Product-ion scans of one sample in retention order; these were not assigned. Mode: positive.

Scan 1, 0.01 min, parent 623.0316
{"masses": [351.9597,373.9696,413.9755,415.9734,455.9831,477.9890,540.0081,541.0056,558.0174,623.0296], "heights": [17,15,31,22,15,36,93,19,34,100]}

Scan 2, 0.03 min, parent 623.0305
{"masses": [331.9535,393.9684,413.9762,415.9710,455.9880,477.9893,540.0060,541.0106,558.0118,623.0328], "heights": [14,26,14,16,24,37,100,17,34,48]}

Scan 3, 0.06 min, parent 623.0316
{"masses": [310.9899,393.9705,413.9728,415.9736,455.9846,475.9919,477.9898,540.0073,558.0114,623.0313], "heights": [18,38,26,30,28,24,100,87,40,89]}

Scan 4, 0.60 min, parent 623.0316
{"masses": [331.9464,393.9697,413.9791,415.9745,477.9937,540.0046,540.0798,541.0083,558.0212,623.0307], "heights": [19,37,18,22,17,77,16,18,41,100]}

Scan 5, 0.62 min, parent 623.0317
{"masses": [331.9489,373.9606,413.9769,415.9682,416.9538,477.9897,478.9903,540.0076,558.0172,623.0289], "heights": [13,12,13,17,16,28,16,54,19,100]}

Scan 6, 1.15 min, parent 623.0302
{"masses": [331.9485,393.9719,415.9703,416.9619,455.9851,477.9868,478.9875,540.0077,558.0137,623.0303], "heights": [26,32,24,23,28,30,23,100,36,82]}

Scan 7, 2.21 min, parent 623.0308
{"masses": [269.9372,274.9339,415.9686,455.9836,475.9911,477.9881,540.0071,541.0149,558.0185,623.0276], "heights": [20,21,24,18,30,20,100,22,45,84]}

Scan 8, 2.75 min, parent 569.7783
{"masses": [171.0774,176.9527,199.1402,247.0691,248.0776,286.1331,345.0471,346.0482,425.0707,428.2004], "heights": [21,20,22,100,25,32,35,26,29,55]}

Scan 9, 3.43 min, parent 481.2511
{"masses": [97.0380,139.0361,153.1144,192.1155,231.1106,234.7847,252.1204,253.1228,254.1249,425.2480], "heights": [6,17,6,6,6,6,100,18,6,6]}

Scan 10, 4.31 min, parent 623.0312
{"masses": [184.0750,349.9613,393.9652,411.9791,415.9712,475.9973,477.9813,540.0072,558.0153,623.0281], "heights": [17,20,23,19,25,28,31,67,39,100]}

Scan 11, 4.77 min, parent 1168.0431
{"masses": [247.0463,247.1138,248.0495,316.8230,345.1922,367.0863,425.2112,427.2714,529.0450,943.9927], "heights": [100,17,19,12,13,14,12,12,13,20]}

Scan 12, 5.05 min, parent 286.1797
{"masses": [159.0693,160.0790,171.0686,172.0761,173.0788,183.0680,184.0719,200.0701,210.0890,286.1761], "heights": [35,19,16,100,22,18,17,26,27,56]}

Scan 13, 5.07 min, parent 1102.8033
{"masses": [538.9116,540.9080,541.9180,542.9164,560.8988,561.9006,562.8942,563.9042,564.8932,565.8982], "heights": [17,31,15,29,48,20,100,33,57,19]}

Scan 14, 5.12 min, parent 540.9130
{"masses": [153.0014,202.9518,210.0660,352.9472,353.8173,354.9434,379.0323,381.0296,538.9221,540.9095], "heights": [49,31,48,45,19,100,95,57,29,62]}

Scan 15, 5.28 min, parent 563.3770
{"masses": [148.0023,161.0994,234.1152,259.1181,264.1339,361.9174,375.2165,463.1808,526.3145,563.3766], "heights": [15,15,16,13,18,15,14,16,13,100]}

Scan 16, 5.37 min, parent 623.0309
{"masses": [245.9371,331.9540,351.9633,393.9671,415.9608,475.9937,477.9894,540.0040,558.0139,623.0308], "heights": [24,25,23,26,25,30,25,59,33,100]}

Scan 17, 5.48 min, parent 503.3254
{"masses": [146.9979,159.0245,161.0766,244.1691,244.2255,245.1749,260.1647,261.1699,356.1281,386.1351], "heights": [5,5,5,100,5,17,83,9,6,5]}

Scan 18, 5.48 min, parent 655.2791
{"masses": [172.0372,192.8840,274.9157,334.2848,343.2116,358.2019,389.2376,454.1850,519.0383,655.2759], "heights": [13,11,10,13,12,11,11,11,11,100]}

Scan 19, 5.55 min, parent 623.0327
{"masses": [260.1596,393.9669,394.0012,413.9699,475.9948,540.0041,541.0007,558.0090,621.4148,623.0294], "heights": [17,36,15,27,17,59,18,27,46,100]}

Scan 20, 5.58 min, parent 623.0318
{"masses": [289.9407,292.9304,455.9854,475.9917,477.9928,478.9840,540.0063,558.0150,621.4205,623.0283], "heights": [22,20,18,18,33,19,60,39,60,100]}

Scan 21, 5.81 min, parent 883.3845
{"masses": [143.1217,184.0670,237.1051,297.1289,452.9909,453.1884,454.1913,541.6928,783.3692,790.9429], "heights": [12,10,11,15,11,100,21,12,10,9]}

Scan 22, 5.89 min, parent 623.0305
{"masses": [282.2805,457.9951,475.9912,477.9921,478.9872,507.5631,540.0047,542.0169,558.0137,623.0288], "heights": [32,18,22,20,23,19,66,18,20,100]}

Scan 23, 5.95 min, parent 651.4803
{"masses": [319.2239,335.2185,337.2350,338.2381], "heights": [3,10,100,23]}

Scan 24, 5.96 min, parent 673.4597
{"masses": [169.1423,317.2076,341.2061,341.2552,357.2010,359.2166,360.1133,360.2229,361.2283,478.2619], "heights": [13,14,63,12,18,100,15,30,19,14]}

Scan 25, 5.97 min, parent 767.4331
{"masses": [95.0878,142.9537,295.2041,335.2188,337.2324,453.1880,453.2564,454.1938,455.1947,558.6458], "heights": [6,6,6,17,14,100,7,37,14,6]}

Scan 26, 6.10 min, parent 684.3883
{"masses": [268.1691,270.1852,271.1883,437.1918], "heights": [16,100,20,5]}

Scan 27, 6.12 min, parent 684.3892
{"masses": [268.1692,269.1703,270.1856,270.2334,271.1885,272.1921,437.1934,438.1962], "heights": [20,5,100,4,19,4,4,6]}

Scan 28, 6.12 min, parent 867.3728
{"masses": [437.1918,453.1664,454.1743,455.1659,456.1711], "heights": [8,100,25,13,5]}

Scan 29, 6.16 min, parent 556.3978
{"masses": [183.0650,184.0860,216.0986,240.0867,243.1555,244.1690,245.1728,270.1819,351.1712,437.1963], "heights": [7,7,9,7,8,100,27,9,8,12]}

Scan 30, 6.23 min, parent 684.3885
{"masses": [96.0926,235.1016,270.1851,271.1914,272.2002,274.9092,294.1838,415.2563,447.2472,622.0302], "heights": [7,8,100,42,65,6,10,9,7,7]}

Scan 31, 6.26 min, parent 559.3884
{"masses": [244.1685,245.1738,270.1846,271.1885,272.2001,273.2052,274.2084,288.1960,289.1990,290.1995], "heights": [22,16,97,24,85,30,10,100,21,9]}

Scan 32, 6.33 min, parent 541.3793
{"masses": [153.0947,187.0347,192.0731,228.1194,230.1204,270.1836,271.1872,272.2004,273.2042,288.1902], "heights": [15,15,17,14,20,100,24,39,17,16]}

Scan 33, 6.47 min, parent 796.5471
{"masses": [228.1525,257.0391,337.6661,338.0022,371.1650,484.2057,529.2781,614.3235,703.0433,796.5438], "heights": [34,32,29,29,39,29,28,28,28,100]}

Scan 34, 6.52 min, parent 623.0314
{"masses": [322.2708,323.2758,415.9731,416.9507,457.9927,465.3475,477.9873,540.0050,541.0039,623.0337], "heights": [92,30,24,22,26,25,48,84,33,100]}

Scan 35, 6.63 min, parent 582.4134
{"masses": [155.0117,212.1196,239.1420,245.1770,270.1851,271.1867,272.2034,282.2765,286.2139,298.2103], "heights": [11,11,10,10,100,13,39,19,15,13]}

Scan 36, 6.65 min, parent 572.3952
{"masses": [99.9784,211.0930,258.1470,259.1502,260.1642,260.1953,261.1676,286.2193,334.2119,569.2763], "heights": [8,7,10,11,100,16,28,9,8,7]}

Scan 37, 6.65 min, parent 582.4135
{"masses": [81.0733,211.1277,248.2054,270.1849,271.1867,272.2000,284.1990,285.2178,299.2203,469.3484], "heights": [11,12,13,100,26,36,16,11,11,11]}

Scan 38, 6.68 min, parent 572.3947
{"masses": [119.9974,137.9751,245.2144,258.1459,260.1638,261.1668,262.1721,263.0881,282.2890,333.2062], "heights": [5,5,5,7,100,24,12,4,5,5]}

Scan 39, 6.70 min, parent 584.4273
{"masses": [145.0521,173.0241,185.1312,245.9401,270.1846,272.2002,273.2007,274.2075,294.1121,449.1980], "heights": [10,10,12,12,58,100,19,15,10,16]}

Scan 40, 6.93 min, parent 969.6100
{"masses": [233.2007,359.2840,373.1557,424.9247,527.3094,611.3126,673.0599,673.3767,674.3794,675.3827], "heights": [5,5,5,5,5,5,5,100,38,11]}

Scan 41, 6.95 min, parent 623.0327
{"masses": [308.9366,327.3354,328.2259,393.9695,415.9684,455.9999,477.9863,540.0040,558.0175,623.0292], "heights": [18,30,23,23,17,20,32,100,24,80]}

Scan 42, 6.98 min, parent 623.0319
{"masses": [328.2232,393.9741,413.9691,415.9759,455.9963,475.9919,477.9876,540.0066,558.0082,623.0310], "heights": [40,28,25,32,27,29,41,60,29,100]}

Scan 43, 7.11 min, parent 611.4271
{"masses": [152.0537,203.1236,287.8596,298.2106,300.2290,316.2233,317.2079,318.2113,319.2194,320.2538], "heights": [5,5,5,5,5,22,100,30,10,8]}

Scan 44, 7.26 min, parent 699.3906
{"masses": [184.0738,211.1321,315.1042,343.2241,407.2766,408.2782,503.2453,553.3323,554.3450,699.3901], "heights": [29,11,29,10,31,10,21,27,9,100]}

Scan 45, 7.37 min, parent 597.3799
{"masses": [260.1631,261.1664,286.1801,287.1823,288.1962,301.1404,317.2056,319.2241,320.2292,595.3803], "heights": [22,9,47,10,24,22,9,100,29,18]}

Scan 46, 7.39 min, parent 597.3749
{"masses": [260.1655,286.1790,287.1831,288.1964,289.1967,301.1399,302.1466,319.2251,320.2272,595.3850], "heights": [17,38,10,31,5,24,9,100,24,10]}

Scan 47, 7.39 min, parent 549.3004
{"masses": [104.9922,137.0406,164.9931,171.0949,233.1112,379.1690,380.1714,380.2021,427.2144,519.0481], "heights": [13,14,13,15,18,100,22,17,13,13]}

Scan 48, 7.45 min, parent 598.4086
{"masses": [260.1637,286.1796,287.1837,288.1951,289.1947,301.1393,319.2234,320.2275,595.3789,596.3817], "heights": [11,100,33,36,6,11,37,12,12,6]}

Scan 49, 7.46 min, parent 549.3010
{"masses": [89.0593,104.9901,133.9744,149.0188,220.2681,233.1124,319.2548,336.3596,379.1704,470.1802], "heights": [10,10,10,11,10,13,10,10,100,10]}

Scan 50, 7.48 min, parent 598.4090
{"masses": [260.1643,261.1666,285.0735,286.1784,287.1830,288.1944,301.1410,319.2251,320.2292,595.3859], "heights": [19,6,9,100,13,10,6,21,6,9]}

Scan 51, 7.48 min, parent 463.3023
{"masses": [94.0690,96.1023,98.9724,148.1110,159.0269,226.2438,239.0866,257.1219,296.1268,463.3011], "heights": [17,17,15,15,14,15,15,15,16,100]}

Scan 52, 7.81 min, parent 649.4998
{"masses": [109.1054,184.0739,264.2685,265.2637,286.1769,307.1815,321.2395,322.2461,351.2477,371.1747], "heights": [4,6,5,7,4,4,100,15,13,6]}

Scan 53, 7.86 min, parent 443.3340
{"masses": [84.0791,145.1315,162.9466,270.1905,283.2649,284.2647,340.3216,341.3266,424.7447,443.3324], "heights": [13,15,14,14,17,20,25,16,13,100]}

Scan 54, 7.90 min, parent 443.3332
{"masses": [85.0681,102.0929,160.0693,202.1108,243.0697,283.2666,340.3100,342.3289,441.4098,443.3321], "heights": [14,27,13,12,16,13,20,13,13,100]}

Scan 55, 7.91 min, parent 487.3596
{"masses": [109.0992,136.0743,208.0919,209.1299,213.0939,255.1372,382.7902,436.0357,463.2626,487.3598], "heights": [11,10,12,10,11,12,9,11,13,100]}

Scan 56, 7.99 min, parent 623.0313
{"masses": [288.1951,321.2358,333.2975,393.9700,415.9681,477.9866,540.0008,558.0226,559.0132,623.0334], "heights": [30,21,17,29,19,22,82,25,20,100]}

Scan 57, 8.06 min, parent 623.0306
{"masses": [109.0285,113.0734,139.1178,165.0568,413.9911,476.0261,477.9870,540.0071,558.0100,623.0286], "heights": [19,19,20,19,27,20,24,55,39,100]}

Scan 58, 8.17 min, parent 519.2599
{"masses": [202.0880,252.0501,307.1122,308.1158,344.3213,363.1699,364.1735,365.1748,450.3848,519.2625], "heights": [11,8,16,8,10,17,18,8,9,100]}

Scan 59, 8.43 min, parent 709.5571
{"masses": [353.2661,354.2699,378.3336,379.2812,380.2833,707.5031], "heights": [100,23,9,97,23,4]}

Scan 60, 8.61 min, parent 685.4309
{"masses": [161.1346,184.0760,277.2111,325.2088,333.2387,359.2673,547.4651,589.5026,683.6507,685.4354], "heights": [18,28,20,19,49,20,18,18,18,100]}

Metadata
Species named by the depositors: Homo sapiens
Instrument: maXis
Preparation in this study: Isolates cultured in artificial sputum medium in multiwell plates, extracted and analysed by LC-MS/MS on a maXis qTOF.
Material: culture
Medium: artificial sputum medium
Data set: CF Strains ASM Media
Tags: Cystic Fibrosis, isolates, pathogen
